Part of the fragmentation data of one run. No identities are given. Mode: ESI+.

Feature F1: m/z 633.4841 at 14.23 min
Product m/z  INTENSITY
123.0445  3
144.0791  4
159.0424  3
160.0507  3
163.0015  4
200.0795  4
222.9267  4
226.9533  12
227.1011  7
233.1611  4
242.1219  3
246.0972  3
267.1351  15
324.1992  15
325.2076  3
391.3218  4
395.8156  3
489.7976  3
565.4648  6
567.4354  3
586.9634  4
616.6667  3
630.5245  14
631.3469  3
631.4256  5
631.5280  48
631.5956  4
633.4800  100

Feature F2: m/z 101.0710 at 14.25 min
Product m/z  INTENSITY
100.1163  11
100.5139  7
101.0698  100

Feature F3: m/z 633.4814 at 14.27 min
Product m/z  INTENSITY
116.9928  3
175.0358  3
175.9885  3
226.9543  4
227.1038  5
249.0781  4
263.2401  3
267.1410  3
292.2305  3
324.2051  14
324.2431  4
325.2251  3
326.2122  5
327.2291  5
332.1249  4
374.0991  3
395.1308  3
482.3136  3
563.9609  4
565.3989  3
565.4576  4
569.3806  3
589.8575  5
618.5696  3
630.5042  11
631.4679  11
631.5219  49
633.4800  100

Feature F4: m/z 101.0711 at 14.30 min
Product m/z  INTENSITY
100.0872  4
100.1131  8
101.0184  14
101.0708  100

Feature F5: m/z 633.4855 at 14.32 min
Product m/z  INTENSITY
101.0712  5
116.9937  7
132.0248  4
133.1012  6
173.0442  6
224.1350  6
233.1494  5
241.1196  6
245.1741  6
267.1340  6
282.2861  5
298.1888  4
301.9000  5
324.2021  11
325.2070  9
330.2587  6
334.0506  6
355.0432  9
419.3101  5
427.0723  5
561.4214  6
595.0273  4
615.5210  7
630.5184  8
631.4576  15
631.5256  62
631.9343  5
633.4797  100

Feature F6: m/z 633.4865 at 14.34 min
Product m/z  INTENSITY
83.0723  3
159.0403  3
208.9799  2
215.1593  3
226.0394  3
226.9482  3
241.1179  3
319.0988  2
324.2038  4
330.2423  4
338.9658  2
356.1931  3
360.9698  4
369.3023  2
372.1005  2
428.1703  2
497.1053  2
565.4403  3
573.5242  4
587.4152  3
591.5460  2
618.5630  2
630.5164  8
631.4265  4
631.4809  10
631.5265  24
631.6872  3
633.4833  100

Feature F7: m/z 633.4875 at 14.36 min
Product m/z  INTENSITY
95.0840  3
101.0701  3
173.0574  3
227.1019  6
241.1233  6
254.1252  3
267.1286  2
297.1849  5
303.8984  3
317.9930  5
319.1966  3
321.2390  3
324.1942  4
327.2350  3
328.2378  4
349.2743  2
350.2769  3
362.9287  3
468.2657  3
537.5338  3
538.5424  3
586.4299  3
587.5089  3
615.5473  2
630.5279  4
631.4615  10
631.5340  34
633.4813  100

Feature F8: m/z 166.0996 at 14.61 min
Product m/z  INTENSITY
84.0641  7
107.0605  10
120.0828  30
124.0859  72
125.0869  16
125.1090  6
138.0978  7
148.0851  7
166.0990  100

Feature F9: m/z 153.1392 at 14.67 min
Product m/z  INTENSITY
152.0927  2
152.1170  14
153.0810  4
153.1060  19
153.1401  100

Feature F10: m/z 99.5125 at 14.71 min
Product m/z  INTENSITY
78.9976  5
87.0072  14
88.0051  14
89.0027  9
96.0097  7
96.8671  3
97.0108  100
97.0956  4
97.1181  4
97.1358  6
98.0062  21

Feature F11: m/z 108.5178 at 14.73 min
Product m/z  INTENSITY
77.9961  7
78.9984  20
86.0065  18
87.0060  52
88.0091  32
96.0097  100
97.0116  29
98.0157  40
100.0134  37

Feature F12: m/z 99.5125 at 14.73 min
Product m/z  INTENSITY
78.9986  5
87.0038  7
87.9873  8
88.0050  30
89.0042  7
97.0099  100
98.0108  16

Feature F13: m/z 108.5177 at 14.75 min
Product m/z  INTENSITY
77.9988  15
86.0044  6
87.0035  100
88.0034  24
90.9462  7
96.0091  63
97.0090  31
98.0148  29
106.9634  9

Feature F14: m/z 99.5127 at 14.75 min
Product m/z  INTENSITY
74.9379  5
77.9993  5
87.0050  19
88.0054  29
90.0055  3
94.9420  4
96.0112  8
97.0096  100
98.0071  8

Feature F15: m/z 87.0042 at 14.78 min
Product m/z  INTENSITY
81.5252  58
87.0024  100

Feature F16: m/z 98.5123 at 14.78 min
Product m/z  INTENSITY
77.9985  5
86.0069  4
87.0043  91
88.0065  4
90.9479  5
95.0118  3
96.0097  100
97.0106  19

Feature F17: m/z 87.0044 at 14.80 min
Product m/z  INTENSITY
77.0024  32
77.9997  18
81.9971  12
84.9457  20
87.0039  100

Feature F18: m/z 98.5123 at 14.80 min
Product m/z  INTENSITY
77.9992  5
86.0073  12
87.0045  100
88.0059  6
90.9488  8
95.0110  7
96.0096  92
97.0096  10

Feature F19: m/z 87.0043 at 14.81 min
Product m/z  INTENSITY
77.0003  27
87.0041  100

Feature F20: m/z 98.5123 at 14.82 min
Product m/z  INTENSITY
77.9990  7
86.0064  12
87.0042  100
88.0047  7
88.9983  2
90.9475  5
95.0106  3
96.0096  100
97.0098  16

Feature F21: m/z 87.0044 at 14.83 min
Product m/z  INTENSITY
86.0081  100
86.0812  13
86.4520  11
87.0051  64
87.5025  10

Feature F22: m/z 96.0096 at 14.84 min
Product m/z  INTENSITY
77.0013  33
85.0074  31
86.0074  100
86.8735  16
87.0047  20
88.9517  26
94.0127  62
96.0077  30

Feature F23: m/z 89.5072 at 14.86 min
Product m/z  INTENSITY
77.9992  3
86.0068  7
87.0042  100

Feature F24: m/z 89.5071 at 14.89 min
Product m/z  INTENSITY
77.9993  4
86.0063  7
87.0042  100

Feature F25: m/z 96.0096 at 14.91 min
Product m/z  INTENSITY
86.0061  100
87.0027  38
94.0107  20

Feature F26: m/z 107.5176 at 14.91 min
Product m/z  INTENSITY
78.0005  9
86.0056  82
87.0049  13
95.0107  100
96.0127  11
104.0183  11

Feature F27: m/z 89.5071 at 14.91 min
Product m/z  INTENSITY
77.9989  4
86.0067  8
87.0046  100
88.0052  3

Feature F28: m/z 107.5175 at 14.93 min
Product m/z  INTENSITY
77.0015  30
86.0059  100
88.9584  8
94.9902  11
95.0117  37
96.0087  20
96.0670  8
97.9470  5
104.8596  6

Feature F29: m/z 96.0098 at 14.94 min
Product m/z  INTENSITY
77.9991  11
86.0065  10
87.0047  100
90.9481  8
96.0091  57

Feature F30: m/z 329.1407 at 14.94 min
Product m/z  INTENSITY
80.0492  7
106.0658  9
114.0391  22
125.0700  10
144.0657  7
146.0621  10
150.0602  8
160.0431  70
161.0916  11
163.1084  18
190.8742  35
200.8701  7
208.8839  39
218.8787  11
224.8990  18
226.8946  100
227.8968  8
236.8856  7
246.8616  25
247.0948  7
254.8906  18
264.8733  47
280.8858  11
281.8872  7
282.8837  84
283.8883  15
287.8880  19
305.8992  56

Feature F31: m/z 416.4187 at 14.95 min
Product m/z  INTENSITY
80.0490  10
87.0273  8
106.0649  11
114.0371  21
114.0548  17
115.0415  6
125.0727  10
133.0511  6
144.0644  8
160.0431  100
161.0432  7
161.0928  20
162.0374  8
162.0956  8
163.0490  8
163.1075  11
201.0682  12
259.0748  12
269.1108  7
333.0900  17
334.0938  8
335.1587  6
351.1608  6
394.8365  9
395.8247  6
402.6772  11
403.1810  6
416.4131  12

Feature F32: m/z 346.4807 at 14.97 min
Product m/z  INTENSITY
80.0494  35
97.0262  19
114.0347  31
114.0577  27
118.0606  16
125.0710  24
137.0789  16
143.0804  17
145.1040  16
160.0421  74
161.0935  100
162.0469  15
163.1055  19
174.0433  14
187.1079  16
198.0780  16
198.1128  14
215.1010  15
220.1369  14
239.0830  15
240.1432  16
240.9124  20
252.1729  17
295.1380  15
296.9218  16
319.1888  18
323.6594  15
334.8693  17

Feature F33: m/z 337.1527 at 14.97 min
Product m/z  INTENSITY
106.0661  10
108.0427  16
114.0384  10
114.0591  14
132.0914  8
144.0599  10
146.0590  7
160.0433  100
161.0462  9
161.0913  35
164.0233  7
164.1140  9
191.0816  7
200.1068  9
202.0968  9
205.1214  10
214.0684  10
225.1066  8
255.1091  8
259.0729  7
279.1255  8
280.1273  11
317.8908  8
320.8112  7
327.8371  12
333.0900  8
334.8201  10
337.1510  9

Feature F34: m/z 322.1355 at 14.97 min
Product m/z  INTENSITY
84.0452  20
97.0231  15
98.0594  32
108.0464  22
114.0356  16
114.0546  43
115.0592  14
125.0701  48
145.0968  12
147.0891  13
160.0439  100
161.0914  92
163.1081  94
171.0688  10
182.9167  10
189.0726  11
201.0706  10
210.9290  10
215.8964  16
233.1090  12
240.9156  12
251.1512  11
258.1128  14
277.1394  19
293.1349  29
295.1427  26
296.9029  12
314.1453  17

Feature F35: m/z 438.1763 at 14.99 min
Product m/z  INTENSITY
87.0275  6
105.0362  7
108.0472  7
114.0372  7
114.0571  10
125.0724  9
142.0313  7
143.0780  9
144.0685  15
160.0433  100
161.0487  12
161.0911  39
162.0406  7
162.0536  6
163.1092  28
173.0736  6
201.0676  11
259.0731  20
321.1124  9
333.0918  14
333.1624  7
336.6602  16
342.0997  7
350.1317  6
351.1631  7
402.6815  10
409.7818  7
438.1810  14

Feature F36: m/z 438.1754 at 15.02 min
Product m/z  INTENSITY
80.0489  7
106.0657  13
108.0448  8
110.0709  7
114.0380  31
118.0688  8
125.0727  12
143.0801  11
144.0684  21
145.0996  9
150.0607  11
160.0445  100
161.0954  25
163.1102  49
187.1122  7
201.0663  11
210.0781  7
224.0891  6
257.1203  6
293.1334  12
333.0933  13
336.6555  16
337.1555  7
350.1360  16
402.6783  12
403.1792  11
430.1565  6
438.1736  17

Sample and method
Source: Mus musculus
MS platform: maXis
Preparation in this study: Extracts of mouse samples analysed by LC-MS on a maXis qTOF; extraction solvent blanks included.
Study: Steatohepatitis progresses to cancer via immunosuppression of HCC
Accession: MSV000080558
